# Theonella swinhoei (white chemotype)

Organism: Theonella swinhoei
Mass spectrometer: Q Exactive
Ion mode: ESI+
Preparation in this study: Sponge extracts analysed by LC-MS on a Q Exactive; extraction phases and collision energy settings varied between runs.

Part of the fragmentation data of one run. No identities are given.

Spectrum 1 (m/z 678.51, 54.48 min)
m=173.132;h=29
m=175.133;h=11
m=177.164;h=27
m=189.164;h=10
m=227.200;h=86
m=228.204;h=16
m=255.232;h=12
m=259.242;h=35
m=260.245;h=8
m=283.263;h=100
m=284.266;h=26
m=357.242;h=23
m=537.489;h=10
m=567.323;h=10

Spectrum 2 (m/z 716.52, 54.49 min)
m=175.133;h=26
m=184.073;h=32
m=227.200;h=60
m=236.149;h=29
m=457.371;h=23
m=458.375;h=16
m=474.379;h=20
m=475.382;h=53
m=476.385;h=42
m=575.503;h=100
m=576.507;h=50
m=577.513;h=15
m=713.611;h=25
m=714.616;h=60

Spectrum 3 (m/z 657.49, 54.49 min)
m=157.122;h=8
m=175.133;h=18
m=227.200;h=100
m=228.204;h=5
m=233.175;h=7
m=255.232;h=9
m=283.263;h=91
m=292.300;h=3
m=432.368;h=5

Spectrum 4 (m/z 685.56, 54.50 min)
m=149.023;h=12
m=157.122;h=6
m=175.133;h=13
m=227.200;h=100
m=228.204;h=16
m=233.175;h=5
m=285.010;h=5
m=299.063;h=4
m=309.278;h=87
m=310.282;h=20
m=359.029;h=8
m=446.385;h=15
m=447.388;h=5
m=460.361;h=7

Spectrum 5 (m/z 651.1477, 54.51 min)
m=149.023;h=10
m=157.122;h=40
m=171.138;h=15
m=175.133;h=100
m=184.073;h=13
m=223.063;h=20
m=225.043;h=17
m=227.200;h=17
m=233.175;h=46
m=299.062;h=10
m=481.280;h=14
m=536.338;h=35
m=537.341;h=75
m=538.343;h=18

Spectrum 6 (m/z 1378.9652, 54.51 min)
m=119.086;h=100
m=120.089;h=8
m=236.149;h=15
m=442.352;h=5
m=456.368;h=5
m=460.363;h=12
m=474.379;h=11
m=698.592;h=8
m=699.596;h=3

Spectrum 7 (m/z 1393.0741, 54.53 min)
m=144.102;h=14
m=162.112;h=12
m=184.073;h=12
m=236.149;h=78
m=237.152;h=6
m=278.284;h=20
m=279.287;h=7
m=456.368;h=48
m=457.371;h=13
m=460.363;h=7
m=474.379;h=100
m=475.382;h=25
m=712.608;h=43
m=713.611;h=18

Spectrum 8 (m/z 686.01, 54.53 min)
m=149.023;h=24
m=157.122;h=12
m=175.133;h=27
m=227.200;h=100
m=228.204;h=18
m=233.175;h=11
m=290.285;h=8
m=309.278;h=97
m=310.282;h=22
m=355.069;h=9
m=359.029;h=14
m=446.383;h=36
m=447.388;h=11
m=460.363;h=13

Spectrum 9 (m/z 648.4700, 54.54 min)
m=175.133;h=6
m=479.272;h=18
m=480.276;h=6
m=535.333;h=100
m=536.337;h=44
m=537.340;h=9
m=591.396;h=4

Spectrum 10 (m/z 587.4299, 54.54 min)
m=133.086;h=13
m=157.122;h=38
m=175.133;h=78
m=227.200;h=100
m=228.204;h=70
m=233.174;h=23
m=413.266;h=15
m=417.254;h=27
m=418.257;h=10
m=473.317;h=95
m=474.320;h=35
m=478.328;h=11
m=529.380;h=21
m=530.382;h=11

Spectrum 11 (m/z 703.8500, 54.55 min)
m=149.023;h=5
m=157.122;h=6
m=175.133;h=13
m=184.073;h=19
m=227.200;h=100
m=228.204;h=18
m=233.174;h=6
m=285.009;h=5
m=290.284;h=5
m=309.278;h=88
m=310.282;h=23
m=563.503;h=32
m=564.507;h=16
m=701.602;h=4

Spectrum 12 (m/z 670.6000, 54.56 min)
m=149.023;h=3
m=175.133;h=6
m=227.200;h=14
m=432.368;h=8
m=446.384;h=100
m=447.387;h=32
m=448.390;h=4
m=670.597;h=50

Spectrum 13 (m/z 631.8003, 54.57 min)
m=133.086;h=11
m=149.023;h=29
m=157.122;h=46
m=159.138;h=11
m=175.133;h=100
m=176.136;h=12
m=184.074;h=7
m=227.200;h=51
m=228.204;h=32
m=233.174;h=40
m=251.185;h=7
m=291.216;h=8
m=309.225;h=6
m=367.268;h=6

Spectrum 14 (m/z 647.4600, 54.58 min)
m=157.122;h=3
m=175.133;h=7
m=479.273;h=17
m=480.277;h=5
m=535.333;h=100
m=536.337;h=41
m=537.339;h=7
m=591.397;h=5

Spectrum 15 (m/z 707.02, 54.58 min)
m=157.122;h=23
m=162.112;h=27
m=175.133;h=53
m=184.073;h=53
m=227.201;h=33
m=233.174;h=24
m=278.284;h=99
m=563.503;h=23
m=564.506;h=21
m=565.517;h=20
m=604.567;h=19
m=691.635;h=31
m=704.457;h=100
m=705.459;h=61

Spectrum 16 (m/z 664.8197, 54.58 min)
m=157.122;h=8
m=173.132;h=13
m=175.133;h=21
m=227.200;h=5
m=233.174;h=9
m=357.242;h=5
m=359.028;h=16
m=363.289;h=5
m=479.277;h=9
m=535.334;h=100
m=536.337;h=45
m=537.339;h=8
m=591.398;h=17
m=592.401;h=9

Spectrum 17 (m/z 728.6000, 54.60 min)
m=175.133;h=13
m=184.073;h=11
m=236.149;h=24
m=270.279;h=22
m=278.284;h=19
m=296.294;h=18
m=456.367;h=12
m=474.378;h=37
m=475.382;h=13
m=488.394;h=23
m=489.397;h=10
m=548.540;h=100
m=549.543;h=43
m=726.624;h=36

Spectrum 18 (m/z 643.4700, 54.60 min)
m=135.117;h=60
m=157.122;h=23
m=173.132;h=97
m=174.136;h=17
m=175.133;h=53
m=227.200;h=17
m=233.174;h=17
m=255.231;h=17
m=259.242;h=77
m=357.242;h=59
m=358.245;h=17
m=385.237;h=88
m=386.239;h=19
m=643.471;h=100

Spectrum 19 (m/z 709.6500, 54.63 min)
m=162.112;h=37
m=236.149;h=23
m=278.284;h=100
m=279.287;h=21
m=336.325;h=14
m=380.315;h=12
m=442.352;h=19
m=460.363;h=49
m=468.369;h=13
m=486.378;h=29
m=604.566;h=17
m=691.635;h=27
m=692.638;h=16
m=709.646;h=12

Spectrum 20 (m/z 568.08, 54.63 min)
m=129.055;h=3
m=175.133;h=5
m=227.200;h=17
m=252.268;h=18
m=253.272;h=4
m=264.268;h=68
m=265.272;h=13
m=266.284;h=27
m=267.288;h=5
m=278.284;h=100
m=279.287;h=19
m=282.279;h=7
m=296.295;h=11

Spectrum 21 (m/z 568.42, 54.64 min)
m=157.122;h=5
m=175.133;h=9
m=225.042;h=4
m=227.200;h=32
m=233.175;h=3
m=252.268;h=16
m=264.268;h=64
m=265.272;h=13
m=266.284;h=29
m=267.288;h=6
m=278.284;h=100
m=279.288;h=21
m=282.279;h=6
m=296.295;h=11

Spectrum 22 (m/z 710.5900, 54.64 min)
m=162.112;h=9
m=236.149;h=33
m=278.284;h=21
m=279.287;h=5
m=336.326;h=4
m=442.352;h=5
m=456.368;h=40
m=460.363;h=14
m=468.367;h=4
m=474.379;h=100
m=486.378;h=8
m=488.393;h=4
m=691.635;h=5
m=710.589;h=13

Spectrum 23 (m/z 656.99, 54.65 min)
m=157.122;h=30
m=159.138;h=8
m=175.133;h=74
m=176.136;h=8
m=227.200;h=100
m=228.204;h=17
m=233.174;h=31
m=255.232;h=6
m=278.284;h=9
m=283.263;h=14
m=291.216;h=8
m=292.299;h=7
m=309.226;h=6
m=432.369;h=7

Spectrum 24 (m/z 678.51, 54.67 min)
m=173.133;h=74
m=175.133;h=16
m=177.164;h=71
m=189.164;h=28
m=227.201;h=15
m=255.210;h=9
m=259.242;h=100
m=260.245;h=20
m=283.263;h=13
m=357.242;h=62
m=358.246;h=15
m=361.274;h=15
m=567.322;h=15
m=643.471;h=12

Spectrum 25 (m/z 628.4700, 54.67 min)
m=149.023;h=16
m=157.122;h=7
m=175.133;h=15
m=227.201;h=100
m=228.204;h=17
m=233.175;h=5
m=299.061;h=3
m=355.069;h=4
m=499.331;h=8
m=500.337;h=3

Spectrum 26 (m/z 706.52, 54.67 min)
m=227.201;h=24
m=233.174;h=21
m=278.283;h=8
m=290.284;h=12
m=292.300;h=16
m=307.262;h=7
m=313.274;h=11
m=551.502;h=21
m=552.506;h=8
m=563.504;h=57
m=564.507;h=34
m=565.520;h=40
m=566.523;h=15
m=704.457;h=100

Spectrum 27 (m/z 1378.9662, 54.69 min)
m=119.086;h=100
m=120.089;h=8
m=129.055;h=3
m=144.102;h=4
m=184.073;h=4
m=236.149;h=22
m=442.353;h=8
m=456.368;h=8
m=460.363;h=17
m=461.367;h=4
m=474.379;h=16
m=475.382;h=4
m=698.593;h=13
m=699.595;h=5

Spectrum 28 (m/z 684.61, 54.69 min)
m=149.023;h=3
m=157.122;h=3
m=175.133;h=7
m=227.201;h=5
m=309.279;h=3
m=359.028;h=4
m=446.384;h=100
m=447.387;h=30
m=448.391;h=4
m=460.363;h=3
m=684.613;h=44

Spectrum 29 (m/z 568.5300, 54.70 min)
m=157.123;h=5
m=175.133;h=9
m=227.201;h=37
m=228.204;h=4
m=252.268;h=18
m=253.272;h=4
m=264.268;h=69
m=265.272;h=14
m=266.284;h=29
m=267.288;h=6
m=278.284;h=100
m=279.288;h=23
m=282.279;h=7
m=296.294;h=11

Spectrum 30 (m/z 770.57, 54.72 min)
m=57.034;h=4
m=59.050;h=24
m=86.097;h=13
m=87.045;h=4
m=117.091;h=4
m=125.000;h=5
m=184.073;h=100
m=185.077;h=4

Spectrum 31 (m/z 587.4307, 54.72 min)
m=133.086;h=16
m=149.023;h=16
m=157.122;h=41
m=175.133;h=100
m=199.168;h=12
m=227.201;h=81
m=228.204;h=64
m=233.174;h=24
m=362.142;h=11
m=413.266;h=15
m=473.317;h=15
m=474.318;h=12
m=478.331;h=16
m=529.379;h=15

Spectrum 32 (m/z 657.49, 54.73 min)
m=149.023;h=6
m=157.122;h=33
m=159.138;h=7
m=175.133;h=77
m=176.136;h=8
m=227.200;h=100
m=228.204;h=17
m=233.175;h=31
m=255.232;h=7
m=283.263;h=16
m=291.216;h=7
m=447.292;h=6
m=563.376;h=7
m=621.418;h=6

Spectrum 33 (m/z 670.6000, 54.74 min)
m=175.133;h=4
m=227.200;h=13
m=432.368;h=3
m=446.384;h=100
m=447.387;h=30
m=448.390;h=4
m=670.598;h=43

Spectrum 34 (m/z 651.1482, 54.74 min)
m=149.023;h=12
m=157.122;h=41
m=159.138;h=10
m=171.138;h=12
m=175.133;h=100
m=176.136;h=11
m=184.073;h=12
m=223.064;h=23
m=225.043;h=19
m=227.200;h=19
m=233.175;h=43
m=299.061;h=10
m=309.279;h=10
m=537.343;h=11

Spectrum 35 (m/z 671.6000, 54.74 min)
m=149.023;h=5
m=175.133;h=6
m=227.200;h=17
m=432.368;h=3
m=446.384;h=100
m=447.387;h=33
m=448.390;h=6
m=671.601;h=25

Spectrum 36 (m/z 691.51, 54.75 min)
m=149.023;h=10
m=157.122;h=9
m=175.133;h=21
m=184.073;h=12
m=227.201;h=7
m=233.174;h=9
m=237.221;h=11
m=239.237;h=13
m=280.264;h=9
m=313.273;h=10
m=549.488;h=100
m=550.491;h=46
m=551.502;h=86
m=552.506;h=28

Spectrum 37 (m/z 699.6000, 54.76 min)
m=227.201;h=9
m=236.149;h=76
m=237.152;h=7
m=442.352;h=36
m=443.353;h=11
m=456.368;h=41
m=457.372;h=14
m=460.363;h=84
m=461.366;h=32
m=462.367;h=6
m=474.379;h=100
m=475.382;h=37
m=476.383;h=7
m=699.596;h=67

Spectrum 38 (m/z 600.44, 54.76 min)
m=175.133;h=100
m=233.174;h=42
m=255.232;h=22
m=278.284;h=20
m=291.217;h=10
m=296.295;h=31
m=309.277;h=21
m=311.294;h=37
m=312.299;h=10
m=314.305;h=12
m=367.267;h=10
m=473.320;h=11
m=505.336;h=11
m=582.548;h=17

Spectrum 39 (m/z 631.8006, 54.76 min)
m=133.086;h=14
m=149.023;h=32
m=157.122;h=40
m=159.138;h=10
m=175.133;h=100
m=176.137;h=10
m=184.073;h=11
m=227.200;h=30
m=228.204;h=19
m=233.175;h=41
m=527.389;h=17
m=528.391;h=15
m=611.445;h=9
m=612.446;h=9

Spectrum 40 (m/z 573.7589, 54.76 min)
m=133.086;h=15
m=149.023;h=19
m=157.122;h=49
m=159.138;h=9
m=175.133;h=100
m=176.136;h=10
m=223.064;h=14
m=225.043;h=17
m=227.200;h=12
m=228.203;h=8
m=233.174;h=36
m=283.262;h=17
m=413.269;h=21
m=478.331;h=11

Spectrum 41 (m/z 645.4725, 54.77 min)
m=135.117;h=53
m=173.132;h=100
m=174.136;h=16
m=175.133;h=31
m=259.242;h=45
m=260.246;h=12
m=265.194;h=14
m=357.242;h=51
m=358.245;h=16
m=385.237;h=56
m=386.240;h=19
m=522.524;h=24
m=535.337;h=71
m=643.473;h=59

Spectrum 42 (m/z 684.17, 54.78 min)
m=446.383;h=100
m=447.387;h=28

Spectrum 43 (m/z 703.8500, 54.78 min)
m=149.023;h=20
m=157.122;h=24
m=175.133;h=61
m=184.073;h=51
m=227.200;h=81
m=228.204;h=16
m=233.175;h=25
m=285.009;h=16
m=290.284;h=26
m=292.299;h=22
m=299.061;h=15
m=309.279;h=44
m=563.503;h=100
m=564.506;h=47

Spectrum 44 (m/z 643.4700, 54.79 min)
m=135.117;h=64
m=173.132;h=100
m=174.136;h=15
m=175.133;h=23
m=177.164;h=10
m=259.242;h=62
m=260.245;h=13
m=265.195;h=18
m=287.237;h=12
m=357.242;h=58
m=358.245;h=16
m=385.237;h=67
m=386.240;h=19
m=643.472;h=87

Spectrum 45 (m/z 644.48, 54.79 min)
m=135.117;h=58
m=149.132;h=10
m=173.132;h=100
m=174.136;h=17
m=175.133;h=24
m=259.242;h=57
m=260.244;h=12
m=265.195;h=13
m=287.236;h=13
m=357.242;h=55
m=358.246;h=15
m=385.237;h=61
m=386.241;h=20
m=644.475;h=39

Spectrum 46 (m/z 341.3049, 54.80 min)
m=55.055;h=18
m=57.034;h=17
m=57.071;h=100
m=67.055;h=20
m=69.071;h=42
m=71.086;h=83
m=81.070;h=32
m=83.086;h=45
m=85.102;h=47
m=89.060;h=16
m=95.086;h=45
m=97.102;h=33
m=109.102;h=26
m=111.117;h=13

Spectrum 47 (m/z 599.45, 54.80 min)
m=133.086;h=11
m=149.023;h=22
m=157.122;h=44
m=175.133;h=100
m=176.136;h=12
m=227.200;h=23
m=233.174;h=36
m=255.232;h=29
m=278.284;h=18
m=296.294;h=33
m=309.278;h=12
m=311.294;h=55
m=312.296;h=13
m=314.306;h=11

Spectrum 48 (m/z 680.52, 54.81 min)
m=173.133;h=100
m=174.136;h=16
m=177.164;h=66
m=178.167;h=13
m=189.164;h=26
m=259.242;h=84
m=260.245;h=25
m=261.258;h=16
m=357.242;h=58
m=358.246;h=20
m=363.289;h=19
m=495.266;h=21
m=551.328;h=47
m=552.331;h=20

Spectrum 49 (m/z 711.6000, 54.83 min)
m=162.112;h=12
m=236.149;h=62
m=278.284;h=32
m=442.352;h=21
m=456.368;h=40
m=457.371;h=10
m=460.363;h=54
m=461.366;h=18
m=468.368;h=16
m=474.379;h=100
m=475.382;h=26
m=486.379;h=33
m=487.381;h=12
m=711.595;h=36

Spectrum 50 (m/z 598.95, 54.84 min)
m=149.023;h=23
m=157.122;h=47
m=175.133;h=100
m=227.200;h=40
m=233.175;h=36
m=255.232;h=34
m=278.284;h=25
m=296.294;h=46
m=309.278;h=17
m=311.294;h=84
m=312.297;h=17
m=314.306;h=16
m=485.317;h=25
m=541.380;h=25

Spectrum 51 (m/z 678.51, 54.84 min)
m=173.132;h=84
m=177.164;h=77
m=189.164;h=30
m=255.210;h=12
m=259.242;h=100
m=260.245;h=25
m=357.242;h=66
m=358.245;h=15
m=361.273;h=14
m=495.265;h=25
m=537.488;h=17
m=551.329;h=58
m=607.390;h=19
m=643.473;h=12

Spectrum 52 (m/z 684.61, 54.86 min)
m=446.384;h=100
m=447.387;h=30
m=448.390;h=4
m=684.613;h=48

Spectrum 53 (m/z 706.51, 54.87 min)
m=157.122;h=36
m=175.133;h=77
m=184.073;h=100
m=227.200;h=40
m=233.174;h=26
m=278.284;h=26
m=292.299;h=25
m=306.315;h=14
m=551.503;h=21
m=563.503;h=71
m=564.507;h=43
m=565.518;h=98
m=566.523;h=47
m=704.456;h=33

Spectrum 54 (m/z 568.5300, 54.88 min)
m=175.133;h=6
m=227.200;h=24
m=252.268;h=12
m=264.268;h=42
m=265.272;h=9
m=266.284;h=28
m=267.287;h=6
m=278.284;h=100
m=279.287;h=23
m=282.279;h=5
m=296.294;h=12

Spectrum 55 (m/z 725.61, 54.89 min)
m=175.133;h=5
m=236.149;h=49
m=237.152;h=5
m=456.368;h=32
m=457.371;h=12
m=468.368;h=21
m=469.371;h=8
m=474.379;h=100
m=475.382;h=35
m=476.385;h=5
m=486.378;h=42
m=487.382;h=16
m=488.390;h=5
m=725.611;h=61

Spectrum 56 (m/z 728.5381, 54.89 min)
m=175.133;h=38
m=184.073;h=37
m=223.063;h=29
m=225.042;h=17
m=233.175;h=21
m=270.279;h=24
m=278.284;h=18
m=296.295;h=19
m=359.028;h=18
m=475.382;h=20
m=476.384;h=20
m=548.540;h=100
m=549.544;h=44
m=726.616;h=46

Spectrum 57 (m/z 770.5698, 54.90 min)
m=57.034;h=4
m=59.050;h=24
m=86.097;h=12
m=87.045;h=4
m=117.091;h=4
m=125.000;h=5
m=149.023;h=3
m=184.073;h=100
m=185.077;h=4

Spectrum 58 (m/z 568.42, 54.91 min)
m=149.023;h=3
m=157.122;h=3
m=175.133;h=7
m=227.200;h=25
m=228.204;h=3
m=252.268;h=10
m=264.268;h=39
m=265.272;h=8
m=266.284;h=27
m=267.287;h=6
m=278.284;h=100
m=279.287;h=22
m=282.279;h=4
m=296.294;h=11

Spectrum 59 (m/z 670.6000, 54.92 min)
m=175.133;h=4
m=227.200;h=10
m=432.369;h=5
m=446.384;h=100
m=447.387;h=33
m=448.389;h=5
m=670.597;h=47

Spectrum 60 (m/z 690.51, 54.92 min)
m=149.023;h=20
m=157.122;h=15
m=175.133;h=35
m=184.073;h=10
m=227.201;h=10
m=233.175;h=16
m=239.237;h=6
m=278.284;h=12
m=282.279;h=8
m=292.300;h=11
m=313.272;h=10
m=549.488;h=71
m=550.492;h=28
m=551.503;h=100

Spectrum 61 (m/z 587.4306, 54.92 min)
m=133.086;h=14
m=149.023;h=16
m=157.122;h=39
m=175.133;h=83
m=184.074;h=10
m=199.169;h=11
m=227.200;h=100
m=228.204;h=72
m=233.175;h=25
m=264.065;h=11
m=413.267;h=15
m=478.328;h=18
m=529.380;h=21
m=530.383;h=14

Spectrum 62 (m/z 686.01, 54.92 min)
m=446.384;h=100
m=447.387;h=33
m=448.389;h=5

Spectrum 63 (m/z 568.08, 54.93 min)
m=149.023;h=4
m=157.122;h=5
m=175.133;h=11
m=227.200;h=31
m=252.268;h=12
m=264.268;h=41
m=265.272;h=8
m=266.284;h=28
m=267.288;h=6
m=278.284;h=100
m=279.287;h=20
m=282.279;h=5
m=296.294;h=12
m=297.298;h=3

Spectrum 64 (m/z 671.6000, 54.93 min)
m=149.023;h=4
m=175.133;h=4
m=227.200;h=12
m=432.368;h=6
m=446.384;h=100
m=447.387;h=34
m=448.389;h=6
m=671.601;h=26

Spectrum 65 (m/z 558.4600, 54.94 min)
m=117.091;h=29
m=149.023;h=74
m=157.122;h=8
m=167.034;h=12
m=171.084;h=100
m=172.086;h=10
m=175.133;h=18
m=189.094;h=62
m=190.096;h=9
m=201.130;h=11
m=265.272;h=9
m=341.305;h=8
m=467.391;h=18
m=468.394;h=8

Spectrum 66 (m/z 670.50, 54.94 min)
m=175.133;h=3
m=227.200;h=9
m=432.368;h=6
m=446.383;h=100
m=447.387;h=29
m=448.390;h=4

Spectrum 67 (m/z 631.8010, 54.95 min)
m=157.122;h=29
m=165.091;h=47
m=175.133;h=65
m=227.200;h=29
m=233.175;h=25
m=443.258;h=32
m=471.325;h=35
m=499.321;h=43
m=500.324;h=28
m=527.388;h=100
m=528.391;h=66
m=555.383;h=28
m=611.445;h=60
m=612.449;h=52

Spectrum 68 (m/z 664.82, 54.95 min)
m=173.132;h=52
m=174.136;h=11
m=175.133;h=11
m=261.257;h=11
m=357.242;h=21
m=358.245;h=12
m=363.288;h=17
m=439.203;h=39
m=440.206;h=12
m=495.265;h=100
m=496.269;h=39
m=551.328;h=90
m=552.331;h=43
m=553.334;h=11

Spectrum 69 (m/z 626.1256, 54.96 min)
m=133.086;h=3
m=149.023;h=17
m=157.122;h=11
m=175.133;h=26
m=176.136;h=4
m=227.200;h=100
m=233.175;h=10
m=255.232;h=3
m=283.262;h=4
m=285.009;h=5
m=299.062;h=4
m=355.070;h=6

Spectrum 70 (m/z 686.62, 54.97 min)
m=446.384;h=100
m=447.387;h=37
m=448.390;h=7
m=684.613;h=39
m=686.618;h=9

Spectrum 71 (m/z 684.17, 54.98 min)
m=446.383;h=100
m=447.387;h=27

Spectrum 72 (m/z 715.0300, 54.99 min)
m=157.122;h=20
m=175.133;h=44
m=227.200;h=88
m=233.175;h=23
m=236.149;h=65
m=456.368;h=46
m=457.372;h=24
m=461.368;h=16
m=474.379;h=100
m=475.382;h=50
m=488.388;h=15
m=536.541;h=20
m=575.503;h=27
m=712.605;h=93

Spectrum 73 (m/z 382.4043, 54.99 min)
m=57.071;h=12
m=59.050;h=3
m=69.071;h=11
m=71.086;h=10
m=81.071;h=5
m=83.086;h=8
m=85.102;h=5
m=88.076;h=12
m=95.086;h=5
m=97.102;h=7
m=102.092;h=8
m=109.102;h=4
m=111.117;h=3
m=382.404;h=100

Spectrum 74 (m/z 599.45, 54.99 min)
m=133.086;h=12
m=149.023;h=20
m=157.122;h=45
m=175.133;h=100
m=176.136;h=11
m=227.200;h=23
m=233.174;h=37
m=255.232;h=31
m=278.284;h=12
m=296.294;h=23
m=311.293;h=43
m=312.297;h=10
m=485.318;h=18
m=541.379;h=15

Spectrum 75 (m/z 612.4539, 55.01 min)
m=157.122;h=18
m=175.133;h=41
m=227.200;h=100
m=228.204;h=13
m=233.175;h=15
m=239.094;h=19
m=285.009;h=35
m=286.010;h=14
m=287.006;h=11
m=299.061;h=20
m=355.069;h=30
m=356.070;h=18
m=357.068;h=15
m=499.332;h=11

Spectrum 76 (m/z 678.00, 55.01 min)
m=173.132;h=69
m=175.133;h=26
m=177.164;h=61
m=189.164;h=25
m=259.242;h=94
m=260.245;h=17
m=357.242;h=58
m=358.245;h=12
m=361.273;h=14
m=495.265;h=41
m=537.487;h=19
m=551.328;h=100
m=567.322;h=20
m=607.391;h=29

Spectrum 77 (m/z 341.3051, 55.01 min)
m=55.055;h=18
m=57.034;h=21
m=57.071;h=100
m=67.055;h=18
m=69.071;h=51
m=71.086;h=92
m=81.070;h=35
m=83.086;h=48
m=85.102;h=45
m=89.060;h=20
m=95.086;h=48
m=97.102;h=47
m=109.102;h=25
m=111.117;h=16

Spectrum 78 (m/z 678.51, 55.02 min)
m=173.133;h=58
m=175.133;h=10
m=177.164;h=37
m=189.164;h=15
m=255.210;h=10
m=259.242;h=59
m=260.245;h=12
m=357.242;h=42
m=363.289;h=12
m=495.266;h=42
m=537.487;h=11
m=551.328;h=100
m=567.324;h=10
m=607.391;h=29

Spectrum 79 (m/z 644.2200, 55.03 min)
m=135.117;h=59
m=157.122;h=27
m=173.132;h=100
m=174.136;h=15
m=175.133;h=54
m=233.174;h=22
m=259.242;h=73
m=260.246;h=15
m=265.195;h=16
m=277.216;h=17
m=357.242;h=44
m=358.245;h=15
m=385.237;h=74
m=386.241;h=22

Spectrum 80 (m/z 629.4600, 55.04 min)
m=175.133;h=24
m=225.127;h=17
m=227.200;h=100
m=228.204;h=16
m=281.190;h=16
m=392.307;h=30
m=443.258;h=19
m=471.325;h=22
m=499.321;h=40
m=527.388;h=70
m=528.391;h=27
m=555.383;h=27
m=611.445;h=83
m=612.448;h=44

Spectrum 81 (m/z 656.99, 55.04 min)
m=149.023;h=5
m=157.122;h=25
m=159.138;h=7
m=173.117;h=4
m=175.133;h=60
m=176.136;h=6
m=227.200;h=100
m=228.204;h=11
m=233.174;h=25
m=278.283;h=4
m=291.216;h=6
m=309.225;h=4
m=309.278;h=27
m=367.268;h=5

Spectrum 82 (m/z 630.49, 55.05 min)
m=165.091;h=64
m=175.133;h=36
m=227.200;h=100
m=255.232;h=30
m=377.283;h=29
m=392.307;h=30
m=443.258;h=23
m=471.326;h=27
m=499.321;h=43
m=527.388;h=81
m=528.391;h=39
m=555.383;h=26
m=611.445;h=52
m=612.450;h=32

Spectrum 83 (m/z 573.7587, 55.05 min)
m=133.086;h=15
m=149.023;h=20
m=157.122;h=47
m=159.138;h=8
m=175.133;h=100
m=176.136;h=10
m=227.201;h=13
m=228.204;h=6
m=233.174;h=35
m=291.215;h=6
m=413.269;h=24
m=414.272;h=6
m=426.796;h=6
m=478.330;h=10

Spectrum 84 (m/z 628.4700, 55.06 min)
m=149.023;h=19
m=165.091;h=28
m=175.133;h=18
m=227.200;h=100
m=377.283;h=16
m=392.307;h=17
m=443.258;h=17
m=471.325;h=22
m=499.322;h=28
m=527.388;h=66
m=528.392;h=22
m=555.385;h=21
m=611.446;h=48
m=612.451;h=19

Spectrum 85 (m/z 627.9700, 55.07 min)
m=149.023;h=16
m=157.122;h=8
m=165.091;h=11
m=175.133;h=18
m=227.200;h=100
m=228.204;h=15
m=443.258;h=15
m=471.326;h=19
m=499.321;h=25
m=527.389;h=51
m=528.390;h=9
m=555.384;h=20
m=611.446;h=43
m=612.448;h=9

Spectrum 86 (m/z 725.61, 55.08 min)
m=175.133;h=9
m=236.149;h=53
m=237.152;h=6
m=456.368;h=37
m=457.371;h=12
m=468.369;h=24
m=469.372;h=9
m=474.379;h=100
m=475.382;h=36
m=476.384;h=5
m=486.378;h=49
m=487.382;h=18
m=488.392;h=11
m=725.612;h=64

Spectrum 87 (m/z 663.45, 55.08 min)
m=173.132;h=70
m=174.136;h=11
m=175.133;h=19
m=259.242;h=16
m=261.258;h=16
m=357.242;h=26
m=363.289;h=22
m=439.203;h=40
m=440.207;h=13
m=495.266;h=100
m=496.268;h=40
m=551.328;h=93
m=552.331;h=37
m=607.392;h=10

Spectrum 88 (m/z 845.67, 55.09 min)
m=255.232;h=100
m=256.235;h=18
m=309.278;h=82
m=310.282;h=18

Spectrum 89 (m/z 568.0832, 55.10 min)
m=149.023;h=11
m=157.122;h=14
m=175.133;h=23
m=227.200;h=100
m=228.204;h=10
m=233.174;h=9
m=252.268;h=15
m=264.268;h=53
m=265.272;h=11
m=266.284;h=19
m=278.284;h=71
m=279.288;h=16
m=296.294;h=8
m=425.827;h=6

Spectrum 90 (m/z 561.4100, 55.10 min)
m=157.122;h=40
m=171.084;h=43
m=171.100;h=32
m=172.086;h=12
m=173.079;h=34
m=175.133;h=100
m=189.094;h=24
m=233.174;h=51
m=276.269;h=14
m=278.284;h=27
m=301.141;h=20
m=411.361;h=17
m=413.266;h=88
m=468.394;h=15

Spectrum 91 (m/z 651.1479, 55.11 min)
m=149.023;h=12
m=157.122;h=41
m=167.055;h=8
m=171.138;h=13
m=175.133;h=100
m=176.136;h=10
m=184.073;h=10
m=223.063;h=32
m=225.043;h=23
m=227.200;h=15
m=233.174;h=40
m=291.215;h=10
m=299.061;h=12
m=309.278;h=8
